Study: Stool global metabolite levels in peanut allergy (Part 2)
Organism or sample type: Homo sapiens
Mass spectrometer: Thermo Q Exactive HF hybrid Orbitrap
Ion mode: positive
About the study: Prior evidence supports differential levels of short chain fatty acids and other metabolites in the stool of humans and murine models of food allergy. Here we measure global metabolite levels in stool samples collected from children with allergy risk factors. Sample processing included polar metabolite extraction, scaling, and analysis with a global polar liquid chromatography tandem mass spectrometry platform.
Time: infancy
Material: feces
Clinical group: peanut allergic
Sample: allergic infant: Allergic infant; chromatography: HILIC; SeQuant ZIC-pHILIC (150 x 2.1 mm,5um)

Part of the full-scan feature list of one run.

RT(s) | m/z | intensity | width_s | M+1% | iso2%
9 | 354.283 | 3.1e5 | 9 | 11 | -
9 | 72.082 | 2.5e5 | 152 | - | -
9 | 145.166 | 2.1e5 | 9 | 5 | -
9 | 160.153 | 1.9e5 | 6 | - | -
9 | 195.123 | 1.8e5 | 6 | 6 | -
9 | 126.055 | 1.6e5 | 9 | - | -
9 | 130.160 | 1.6e5 | 6 | - | -
9 | 159.113 | 1.4e5 | 9 | - | -
11 | 171.149 | 7.7e5 | 19 | 5 | -
11 | 151.097 | 3.9e5 | 8 | - | -
11 | 168.123 | 2.7e5 | 9 | - | -
11 | 354.286 | 2.1e5 | 10 | 16 | -
11 | 167.116 | 1.5e5 | 8 | - | -
11 | 86.061 | 1.5e5 | 18 | - | -
12 | 144.103 | 2.4e5 | 21 | 9 | -
12 | 123.056 | 1.5e5 | 18 | - | -
14 | 128.071 | 2.1e5 | 12 | 9 | -
14 | 145.103 | 1.8e5 | 9 | - | -
22 | 114.067 | 1.2e5 | 8 | - | -
23 | 132.122 | 1.6e5 | 14 | - | -
31 | 236.184 | 2.0e5 | 14 | - | -
32 | 89.108 | 2.2e5 | 41 | - | -
43 | 182.191 | 3.2e5 | 5 | - | -
43 | 130.087 | 1.4e5 | 5 | - | -
54 | 236.184 | 1.6e5 | 31 | - | -
54 | 130.087 | 1.6e5 | 81 | - | -
58 | 117.091 | 2.6e5 | 5 | 3 | 6
61 | 74.061 | 1.7e5 | 98 | - | -
62 | 236.184 | 1.5e5 | 16 | - | -
70 | 146.980 | 5.9e5 | 156 | - | -
71 | 103.124 | 3.4e5 | 152 | - | -
71 | 123.041 | 1.4e5 | 45 | - | -
78 | 236.184 | 1.6e5 | 9 | - | -
96 | 123.041 | 1.4e5 | 21 | - | -
108 | 236.184 | 1.4e5 | 32 | - | -
108 | 234.078 | 1.4e5 | 44 | - | -
121 | 236.184 | 1.6e5 | 21 | - | -
123 | 163.133 | 3.2e5 | 153 | 4 | -
130 | 139.018 | 2.4e5 | 134 | - | -
130 | 234.078 | 2.0e5 | 32 | 5 | -
133 | 89.108 | 2.6e5 | 110 | - | -
134 | 123.041 | 1.6e5 | 21 | - | -
136 | 168.946 | 5.8e5 | 136 | - | -
137 | 236.184 | 1.2e5 | 33 | - | -
140 | 123.041 | 1.5e5 | 26 | - | -
152 | 338.342 | 1.4e5 | 15 | - | -
153 | 164.067 | 2.5e5 | 115 | 2 | 5
153 | 74.061 | 1.3e5 | 23 | - | -
158 | 234.078 | 2.5e5 | 11 | - | -
160 | 171.113 | 6.1e5 | 149 | - | -
169 | 338.341 | 2.0e5 | 35 | - | -
169 | 372.318 | 1.6e5 | 13 | - | -
171 | 297.279 | 3.9e5 | 12 | 10 | -
171 | 300.198 | 2.3e5 | 13 | 23 | -
171 | 316.284 | 2.3e5 | 15 | 19 | -
171 | 332.315 | 1.8e5 | 19 | - | -
171 | 299.259 | 1.6e5 | 19 | - | -
171 | 389.344 | 1.3e5 | 15 | - | -
171 | 478.294 | 1.2e5 | 13 | - | -
171 | 452.321 | 1.2e5 | 12 | - | -
172 | 257.175 | 1.9e5 | 19 | - | -
172 | 332.317 | 1.7e5 | 13 | - | -
172 | 281.171 | 1.7e5 | 17 | - | -
172 | 318.301 | 1.5e5 | 13 | - | -
174 | 393.287 | 5.6e5 | 17 | 19 | -
174 | 316.286 | 2.3e5 | 15 | 19 | -
174 | 318.299 | 1.3e5 | 13 | 28 | -
174 | 650.381 | 1.3e5 | 19 | 39 | -
176 | 393.285 | 6.5e5 | 19 | 17 | -
176 | 279.233 | 3.0e5 | 18 | 16 | -
176 | 281.173 | 2.2e5 | 16 | - | -
176 | 83.050 | 2.1e5 | 14 | - | -
176 | 330.262 | 1.8e5 | 18 | - | -
176 | 300.291 | 1.5e5 | 19 | - | -
176 | 328.249 | 1.4e5 | 14 | - | -
176 | 428.212 | 1.3e5 | 15 | - | -
176 | 457.329 | 1.3e5 | 19 | 25 | -
176 | 243.160 | 1.2e5 | 16 | - | -
177 | 365.208 | 6.3e5 | 12 | 13 | -
177 | 272.201 | 4.8e5 | 14 | 20 | -
177 | 205.123 | 4.7e5 | 23 | 10 | -
177 | 297.243 | 4.2e5 | 14 | 15 | -
177 | 203.107 | 3.6e5 | 18 | 14 | -
177 | 279.231 | 3.0e5 | 15 | 16 | -
177 | 241.180 | 2.9e5 | 16 | - | -
177 | 534.345 | 2.6e5 | 19 | 29 | -
177 | 330.265 | 2.2e5 | 18 | - | -
177 | 479.373 | 2.1e5 | 17 | 32 | -
177 | 307.217 | 1.7e5 | 16 | 24 | -
177 | 300.289 | 1.7e5 | 16 | - | -
177 | 316.138 | 1.7e5 | 19 | - | -
177 | 328.247 | 1.5e5 | 18 | - | -
177 | 459.350 | 1.4e5 | 18 | - | -
177 | 473.329 | 1.2e5 | 19 | - | -
177 | 428.208 | 1.2e5 | 14 | - | -
179 | 495.369 | 3.3e5 | 19 | 31 | 13
179 | 332.279 | 2.4e5 | 16 | 19 | -
179 | 493.353 | 1.7e5 | 23 | 44 | -
179 | 316.136 | 1.5e5 | 16 | - | -
179 | 475.341 | 1.5e5 | 21 | - | -
179 | 267.123 | 1.4e5 | 14 | - | -
179 | 223.097 | 1.4e5 | 14 | - | -
179 | 286.237 | 1.4e5 | 15 | - | -
179 | 473.324 | 1.4e5 | 25 | - | -
179 | 243.159 | 1.3e5 | 19 | - | -
179 | 477.356 | 1.3e5 | 18 | - | -
179 | 457.334 | 1.2e5 | 23 | - | -
179 | 509.361 | 1.2e5 | 18 | - | -
181 | 331.217 | 7.6e5 | 16 | 17 | -
181 | 347.222 | 5.5e5 | 14 | 19 | 11
181 | 295.227 | 2.7e5 | 21 | 24 | -
181 | 388.181 | 1.9e5 | 18 | 29 | -
181 | 477.361 | 1.3e5 | 23 | - | -
183 | 243.183 | 5.0e5 | 16 | 16 | -
183 | 321.205 | 4.2e5 | 14 | - | -
183 | 191.107 | 3.1e5 | 32 | - | -
183 | 338.231 | 2.7e5 | 14 | - | -
183 | 210.135 | 2.3e5 | 12 | - | -
183 | 284.185 | 2.3e5 | 14 | - | -
183 | 258.208 | 1.7e5 | 16 | - | -
183 | 313.239 | 1.6e5 | 18 | - | -
183 | 289.107 | 1.5e5 | 20 | - | -
183 | 583.315 | 1.4e5 | 37 | - | -
183 | 332.219 | 1.4e5 | 25 | - | -
183 | 236.113 | 1.3e5 | 13 | - | -
183 | 311.222 | 1.2e5 | 20 | - | -
183 | 289.181 | 1.2e5 | 12 | - | -
183 | 243.685 | 1.2e5 | 20 | - | -
183 | 236.185 | 1.2e5 | 33 | - | -
184 | 256.170 | 5.9e5 | 13 | - | -
184 | 316.213 | 3.5e5 | 15 | 15 | -
184 | 338.234 | 2.5e5 | 15 | - | -
184 | 194.140 | 2.4e5 | 11 | - | -
184 | 309.134 | 1.9e5 | 11 | - | -
184 | 295.180 | 1.7e5 | 17 | - | -
184 | 215.158 | 1.7e5 | 12 | - | -
184 | 326.160 | 1.7e5 | 11 | - | -
184 | 550.343 | 1.7e5 | 18 | 38 | -
184 | 199.133 | 1.6e5 | 25 | - | -
184 | 310.164 | 1.5e5 | 9 | - | -
184 | 511.362 | 1.5e5 | 18 | - | -
184 | 218.067 | 1.5e5 | 13 | - | -
184 | 296.185 | 1.3e5 | 18 | - | -
184 | 183.079 | 1.2e5 | 9 | - | -
184 | 158.155 | 1.2e5 | 13 | - | -
184 | 246.149 | 1.2e5 | 13 | - | -
184 | 348.193 | 1.2e5 | 11 | - | -
186 | 206.067 | 8.3e5 | 13 | - | -
186 | 337.201 | 7.6e5 | 11 | 16 | -
186 | 321.207 | 3.1e5 | 16 | - | -
186 | 295.181 | 1.9e5 | 13 | - | -
186 | 218.066 | 1.4e5 | 11 | - | -
186 | 583.310 | 1.4e5 | 26 | 34 | -
186 | 538.352 | 1.3e5 | 18 | - | -
186 | 348.191 | 1.2e5 | 17 | - | -
188 | 243.128 | 3.6e5 | 11 | - | -
188 | 258.150 | 3.0e5 | 21 | 21 | -
188 | 228.196 | 1.8e5 | 11 | - | -
188 | 538.342 | 1.5e5 | 27 | - | -
188 | 251.127 | 1.3e5 | 8 | - | -
188 | 207.160 | 1.3e5 | 19 | - | -
188 | 239.165 | 1.3e5 | 35 | - | -
188 | 475.294 | 1.3e5 | 19 | - | -
190 | 202.123 | 5.0e5 | 13 | - | -
190 | 216.160 | 3.6e5 | 13 | - | -
190 | 258.149 | 3.2e5 | 23 | 20 | -
190 | 130.033 | 2.1e5 | 15 | - | -
190 | 163.112 | 1.8e5 | 15 | - | -
190 | 224.186 | 1.4e5 | 17 | - | -
190 | 224.128 | 1.2e5 | 13 | - | -
192 | 88.022 | 6.1e5 | 15 | - | -
192 | 178.036 | 6.0e5 | 13 | - | -
192 | 206.085 | 5.0e5 | 11 | - | -
192 | 627.339 | 3.8e5 | 21 | 44 | -
192 | 287.195 | 2.1e5 | 15 | - | -
192 | 628.341 | 1.6e5 | 17 | - | -
192 | 273.188 | 1.3e5 | 15 | - | -
194 | 277.144 | 5.9e5 | 13 | 14 | -
194 | 408.312 | 4.7e5 | 21 | 28 | -
194 | 187.144 | 3.4e5 | 11 | - | -
194 | 220.046 | 2.2e5 | 13 | - | -
194 | 344.254 | 1.5e5 | 15 | - | -
194 | 246.171 | 1.3e5 | 15 | - | -
195 | 222.113 | 7.0e5 | 11 | 9 | -
195 | 322.213 | 6.3e5 | 11 | 18 | 33
195 | 408.309 | 6.0e5 | 21 | 22 | -
195 | 504.280 | 5.8e5 | 17 | 23 | -
195 | 376.213 | 5.2e5 | 17 | 28 | -
195 | 223.108 | 3.9e5 | 11 | - | -
195 | 496.304 | 3.7e5 | 15 | 31 | -
195 | 295.154 | 3.1e5 | 13 | - | -
195 | 287.198 | 2.6e5 | 13 | - | -
195 | 246.170 | 2.5e5 | 11 | - | -
195 | 88.076 | 2.5e5 | 17 | - | -
195 | 474.266 | 2.0e5 | 23 | - | -
195 | 279.160 | 2.0e5 | 19 | - | -
195 | 279.158 | 1.8e5 | 19 | - | -
195 | 239.164 | 1.4e5 | 39 | - | -
195 | 409.312 | 1.4e5 | 21 | - | -
195 | 612.288 | 1.4e5 | 11 | - | -
195 | 484.366 | 1.4e5 | 15 | - | -
195 | 196.145 | 1.3e5 | 15 | - | -
195 | 210.149 | 1.3e5 | 7 | - | -
195 | 196.134 | 1.3e5 | 17 | - | -
195 | 348.276 | 1.3e5 | 15 | - | -
195 | 407.227 | 1.2e5 | 15 | - | -
197 | 422.292 | 8.0e5 | 15 | 26 | -
197 | 376.211 | 7.7e5 | 13 | 19 | -
197 | 257.149 | 5.7e5 | 9 | - | -
197 | 504.284 | 5.3e5 | 15 | 26 | -
197 | 942.453 | 5.0e5 | 28 | 46 | -
197 | 496.299 | 4.0e5 | 13 | 28 | -
197 | 236.128 | 3.7e5 | 13 | - | -
197 | 468.371 | 2.9e5 | 19 | - | -
197 | 217.101 | 2.5e5 | 11 | - | -
197 | 607.370 | 2.1e5 | 13 | - | -
197 | 244.190 | 1.9e5 | 13 | - | -
197 | 391.282 | 1.9e5 | 15 | - | -
197 | 213.104 | 1.7e5 | 9 | - | -
197 | 497.303 | 1.6e5 | 13 | - | -
197 | 220.145 | 1.6e5 | 13 | - | -
197 | 214.157 | 1.5e5 | 9 | - | -
197 | 505.282 | 1.5e5 | 11 | - | -
197 | 479.340 | 1.4e5 | 35 | - | -
197 | 473.221 | 1.4e5 | 17 | - | -
197 | 520.331 | 1.4e5 | 13 | - | -
197 | 497.348 | 1.3e5 | 15 | - | -
199 | 343.230 | 6.6e5 | 13 | 10 | -
199 | 421.283 | 4.5e5 | 15 | - | -
199 | 215.096 | 4.3e5 | 11 | - | -
199 | 537.335 | 4.3e5 | 19 | - | -
199 | 263.168 | 2.4e5 | 17 | - | -
199 | 324.083 | 2.2e5 | 11 | - | -
199 | 282.074 | 1.9e5 | 11 | - | -
199 | 476.309 | 1.6e5 | 14 | - | -
199 | 484.361 | 1.4e5 | 23 | - | -
199 | 358.210 | 1.4e5 | 9 | - | -
199 | 479.335 | 1.2e5 | 26 | - | -
199 | 461.260 | 1.2e5 | 9 | - | -
201 | 428.249 | 8.0e5 | 13 | 19 | -
201 | 202.144 | 7.1e5 | 12 | - | -
201 | 522.320 | 5.6e5 | 16 | 30 | -
201 | 209.118 | 4.8e5 | 15 | 11 | 16
201 | 421.279 | 4.6e5 | 21 | - | -
201 | 279.170 | 4.6e5 | 17 | 13 | -
201 | 357.277 | 4.5e5 | 16 | 26 | -
201 | 243.170 | 4.1e5 | 14 | - | -
201 | 405.262 | 3.7e5 | 12 | 16 | 60
201 | 468.366 | 3.2e5 | 17 | 30 | -
201 | 165.103 | 3.1e5 | 10 | - | -
201 | 593.354 | 2.6e5 | 17 | 36 | -
201 | 432.283 | 2.3e5 | 12 | - | -
201 | 476.304 | 2.3e5 | 12 | - | -
201 | 244.192 | 2.2e5 | 11 | - | -
201 | 361.185 | 1.8e5 | 10 | - | -
201 | 396.211 | 1.6e5 | 15 | - | -
201 | 330.237 | 1.3e5 | 14 | - | -
201 | 282.072 | 1.3e5 | 15 | - | -
201 | 586.310 | 1.3e5 | 19 | - | -
201 | 202.108 | 1.2e5 | 10 | - | -
203 | 273.181 | 8.0e5 | 12 | - | -
203 | 227.128 | 7.9e5 | 17 | 11 | -
203 | 116.071 | 6.8e5 | 23 | - | -
203 | 428.252 | 6.4e5 | 15 | 19 | -
203 | 589.304 | 5.7e5 | 20 | 39 | -
203 | 589.300 | 5.6e5 | 17 | 39 | -
203 | 357.280 | 5.4e5 | 10 | 22 | -
203 | 243.123 | 4.9e5 | 19 | - | -
203 | 388.256 | 4.7e5 | 12 | - | -
203 | 457.235 | 4.7e5 | 17 | 26 | -
203 | 243.171 | 4.2e5 | 12 | - | -
203 | 342.185 | 3.4e5 | 12 | - | -
203 | 432.279 | 3.3e5 | 10 | - | -
203 | 335.161 | 3.1e5 | 12 | - | -
203 | 215.176 | 3.0e5 | 10 | - | -
203 | 335.159 | 3.0e5 | 8 | - | -
203 | 195.124 | 2.4e5 | 8 | - | -
203 | 396.215 | 2.2e5 | 11 | - | -
203 | 324.085 | 2.0e5 | 12 | - | -
203 | 423.291 | 1.9e5 | 15 | - | -
203 | 434.205 | 1.8e5 | 12 | - | -
203 | 324.218 | 1.8e5 | 17 | - | -
203 | 499.315 | 1.7e5 | 8 | - | -
203 | 409.224 | 1.6e5 | 10 | - | -
203 | 193.144 | 1.6e5 | 8 | - | -
203 | 587.286 | 1.5e5 | 15 | - | -
203 | 208.134 | 1.4e5 | 15 | - | -
203 | 210.170 | 1.4e5 | 10 | - | -
203 | 454.356 | 1.4e5 | 14 | - | -
203 | 317.150 | 1.2e5 | 17 | - | -
203 | 523.361 | 1.2e5 | 27 | - | -
205 | 140.107 | 7.7e5 | 10 | - | -
205 | 522.316 | 7.3e5 | 18 | 23 | -
205 | 426.266 | 7.1e5 | 16 | 13 | -
205 | 179.064 | 6.1e5 | 12 | - | -
205 | 457.238 | 4.9e5 | 10 | 25 | -
205 | 388.253 | 4.0e5 | 16 | - | -
205 | 589.337 | 3.3e5 | 12 | 40 | -
205 | 415.221 | 2.7e5 | 10 | - | -
205 | 253.118 | 2.4e5 | 8 | - | -
205 | 405.265 | 2.2e5 | 15 | 27 | 100
205 | 470.386 | 2.0e5 | 10 | - | -
205 | 259.129 | 1.9e5 | 10 | - | -
205 | 434.210 | 1.7e5 | 10 | - | -
205 | 499.310 | 1.6e5 | 16 | - | -
205 | 172.097 | 1.4e5 | 12 | - | -
205 | 234.133 | 1.2e5 | 17 | - | -
205 | 436.222 | 1.2e5 | 12 | - | -
207 | 203.118 | 7.5e5 | 10 | - | -
207 | 243.134 | 4.9e5 | 10 | - | -
207 | 209.129 | 3.8e5 | 10 | - | -
207 | 156.139 | 3.4e5 | 10 | - | -
207 | 589.333 | 3.4e5 | 16 | 40 | -
207 | 490.282 | 3.3e5 | 10 | - | -
207 | 181.097 | 2.9e5 | 10 | - | -
207 | 415.224 | 2.8e5 | 12 | - | -
207 | 201.124 | 2.5e5 | 8 | - | -
207 | 407.267 | 2.5e5 | 14 | - | -
207 | 207.113 | 2.2e5 | 8 | - | -
207 | 324.227 | 2.2e5 | 10 | - | -
207 | 470.382 | 2.1e5 | 16 | - | -
207 | 324.229 | 2.1e5 | 17 | - | -
207 | 186.092 | 1.2e5 | 10 | - | -
209 | 372.192 | 6.6e5 | 18 | - | -
209 | 227.139 | 6.3e5 | 35 | - | -
209 | 398.172 | 5.4e5 | 10 | - | -
209 | 398.170 | 5.2e5 | 8 | - | -
209 | 285.181 | 4.5e5 | 14 | - | -
209 | 265.154 | 3.4e5 | 12 | - | -
209 | 389.268 | 3.1e5 | 6 | - | -
209 | 353.247 | 2.7e5 | 8 | - | -
209 | 634.364 | 2.1e5 | 8 | - | -
209 | 392.315 | 2.0e5 | 6 | - | -
209 | 225.123 | 2.0e5 | 12 | - | -
209 | 150.059 | 1.9e5 | 8 | - | -
209 | 402.205 | 1.9e5 | 10 | - | -
209 | 371.259 | 1.7e5 | 14 | - | -
209 | 151.123 | 1.6e5 | 8 | - | -
209 | 203.139 | 1.2e5 | 9 | - | -
211 | 355.263 | 5.8e5 | 21 | 29 | -
211 | 633.360 | 5.5e5 | 9 | 35 | -
211 | 239.149 | 5.1e5 | 17 | - | -
211 | 85.029 | 3.3e5 | 6 | - | -
211 | 184.061 | 3.0e5 | 18 | - | -
211 | 976.546 | 2.6e5 | 6 | 66 | -
211 | 358.222 | 2.1e5 | 6 | - | -
211 | 388.185 | 2.0e5 | 13 | - | -
211 | 388.188 | 1.9e5 | 15 | - | -
211 | 282.182 | 1.7e5 | 10 | - | -
211 | 443.297 | 1.7e5 | 13 | - | -
211 | 308.185 | 1.6e5 | 21 | - | -
211 | 316.224 | 1.5e5 | 9 | - | -
211 | 303.133 | 1.5e5 | 23 | - | -
211 | 402.201 | 1.5e5 | 19 | - | -
211 | 495.329 | 1.4e5 | 31 | - | -
211 | 490.262 | 1.4e5 | 11 | - | -
211 | 259.165 | 1.4e5 | 12 | - | -
211 | 427.243 | 1.3e5 | 23 | - | -
213 | 468.247 | 6.9e5 | 8 | 28 | 42
213 | 97.029 | 6.5e5 | 10 | - | -
213 | 607.312 | 5.6e5 | 10 | - | -
213 | 147.117 | 5.0e5 | 8 | - | -
213 | 376.179 | 4.9e5 | 8 | - | -
213 | 423.248 | 4.8e5 | 12 | 29 | -
213 | 355.176 | 4.7e5 | 12 | 28 | -
213 | 440.239 | 4.6e5 | 13 | 28 | -
213 | 552.264 | 4.3e5 | 15 | - | -
213 | 338.233 | 4.0e5 | 8 | - | -
213 | 978.561 | 3.8e5 | 8 | - | -
213 | 548.269 | 3.6e5 | 12 | - | -
213 | 463.256 | 3.6e5 | 8 | - | -
213 | 649.319 | 3.4e5 | 15 | - | -
213 | 368.217 | 3.3e5 | 12 | - | -
213 | 310.211 | 3.3e5 | 11 | - | -
213 | 535.237 | 3.3e5 | 12 | 38 | -
213 | 413.228 | 2.7e5 | 15 | - | -
213 | 145.050 | 2.5e5 | 10 | - | -
213 | 336.216 | 2.5e5 | 6 | - | -
213 | 271.165 | 2.3e5 | 23 | - | -
213 | 303.136 | 2.2e5 | 17 | - | -
213 | 890.521 | 2.2e5 | 6 | - | -
213 | 553.251 | 2.1e5 | 12 | - | -
213 | 413.217 | 2.0e5 | 13 | - | -
213 | 601.346 | 2.0e5 | 10 | - | -
213 | 127.039 | 1.9e5 | 12 | - | -
213 | 133.102 | 1.9e5 | 10 | - | -
213 | 400.243 | 1.9e5 | 11 | - | -
213 | 91.055 | 1.8e5 | 13 | - | -
213 | 764.450 | 1.7e5 | 10 | - | -
213 | 328.223 | 1.6e5 | 6 | - | -
213 | 312.216 | 1.6e5 | 12 | - | -
213 | 314.195 | 1.6e5 | 6 | - | -
213 | 416.300 | 1.5e5 | 13 | - | -
213 | 347.180 | 1.4e5 | 10 | - | -
213 | 570.524 | 1.4e5 | 15 | - | -
215 | 796.423 | 7.3e5 | 11 | 44 | -
215 | 468.251 | 5.6e5 | 10 | 35 | 7
215 | 897.469 | 4.9e5 | 6 | 49 | -
215 | 609.326 | 3.2e5 | 8 | 37 | -
215 | 373.275 | 3.2e5 | 26 | - | -
